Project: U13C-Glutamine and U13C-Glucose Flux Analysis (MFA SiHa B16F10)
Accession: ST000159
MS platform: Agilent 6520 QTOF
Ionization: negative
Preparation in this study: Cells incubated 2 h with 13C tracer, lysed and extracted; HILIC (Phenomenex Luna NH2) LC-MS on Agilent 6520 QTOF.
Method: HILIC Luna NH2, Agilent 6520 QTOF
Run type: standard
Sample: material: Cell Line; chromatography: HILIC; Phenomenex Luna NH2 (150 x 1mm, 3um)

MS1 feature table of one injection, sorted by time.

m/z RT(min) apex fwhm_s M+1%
171.139 17.46 7.3e2 21 -
275.881 17.48 1.7e3 35 -
235.180 17.48 1.2e3 26 -
332.851 17.48 7.9e2 19 -
254.886 17.50 9.0e2 21 -
445.289 17.50 7.9e2 20 -
236.952 17.51 1.3e3 22 -
314.930 17.51 7.7e2 8 -
157.123 17.53 1.2e3 60 -
134.971 17.53 1.2e3 39 -
177.045 17.53 1.2e3 9 -
160.894 17.53 9.9e2 24 -
271.098 17.55 1.3e3 73 -
348.867 17.55 8.7e2 40 -
405.155 17.56 9.6e2 35 38
462.284 17.56 7.3e2 18 -
448.272 17.58 1.1e3 59 -
358.878 17.58 7.8e2 28 -
192.069 17.60 1.2e3 75 -
318.147 17.60 8.6e2 25 -
138.931 17.60 8.2e2 8 -
285.046 17.60 7.7e2 12 -
446.268 17.60 7.4e2 8 -
493.319 17.61 8.8e2 14 -
177.035 17.63 1.1e3 10 -
286.914 17.65 8.8e2 9 -
491.306 17.65 8.8e2 16 -
143.108 17.66 9.2e2 51 -
455.836 17.66 8.0e2 19 -
390.250 17.68 1.3e3 39 -
233.048 17.68 1.1e3 21 -
217.100 17.68 8.9e2 36 -
193.056 17.70 1.0e3 14 -
283.265 17.71 1.6e3 7 -
141.017 17.71 1.6e3 20 -
304.165 17.71 8.8e2 11 -
1033.983 17.71 7.9e2 4 -
908.051 17.71 7.7e2 8 -
377.189 17.71 7.4e2 31 -
214.913 17.71 7.2e2 11 -
363.204 17.71 7.2e2 51 -
293.889 17.73 1.3e3 10 -
463.275 17.75 1.1e3 15 -
594.774 17.75 7.6e2 14 -
253.020 17.76 1.1e3 76 -
579.818 17.76 7.5e2 16 -
423.272 17.78 7.9e2 24 -
312.985 17.81 8.9e2 34 -
519.849 17.81 7.7e2 19 -
210.928 17.83 9.7e2 31 -
455.832 17.83 9.6e2 21 -
98.953 17.83 9.4e2 37 -
493.313 17.83 9.2e2 36 -
354.853 17.83 9.1e2 8 -
475.304 17.85 1.7e3 88 -
311.901 17.85 9.0e2 13 -
353.858 17.86 1.2e3 29 -
177.034 17.86 9.7e2 12 -
254.901 17.86 7.7e2 17 -
294.887 17.88 1.5e3 25 -
354.856 17.88 7.8e2 32 -
288.911 17.90 1.1e3 10 -
476.305 17.90 8.7e2 28 -
490.801 17.91 8.5e2 17 -
134.973 17.91 8.4e2 12 -
500.839 17.93 1.3e3 40 -
404.232 17.93 1.2e3 41 -
261.127 17.93 9.8e2 54 -
138.935 17.93 9.7e2 36 -
198.953 17.93 8.6e2 26 -
114.933 17.95 1.0e3 13 -
372.869 17.95 9.0e2 6 -
552.819 17.96 1.2e3 22 -
318.151 17.96 8.5e2 17 -
391.245 17.96 8.3e2 48 -
266.152 17.96 7.2e2 18 -
577.822 17.98 9.8e2 17 -
445.286 17.98 7.9e2 23 -
155.061 17.98 7.3e2 35 -
390.257 18.00 1.2e3 6 -
208.069 18.00 9.9e2 24 -
358.880 18.00 7.9e2 48 -
356.996 18.00 7.3e2 20 -
271.097 18.01 1.3e3 17 -
413.875 18.01 9.8e2 14 -
404.234 18.03 1.2e3 36 -
439.875 18.03 1.0e3 26 -
607.380 18.03 9.9e2 38 -
347.211 18.03 9.4e2 48 -
489.297 18.03 9.1e2 66 -
460.302 18.03 8.6e2 9 -
283.263 18.05 9.7e2 17 -
519.331 18.05 9.3e2 22 -
407.272 18.05 9.0e2 35 -
198.955 18.05 7.7e2 8 -
254.960 18.05 7.6e2 19 -
147.030 18.08 1.6e3 16 -
173.076 18.11 1.5e3 77 -
450.949 18.11 1.3e3 18 40
371.973 18.11 1.2e3 20 -
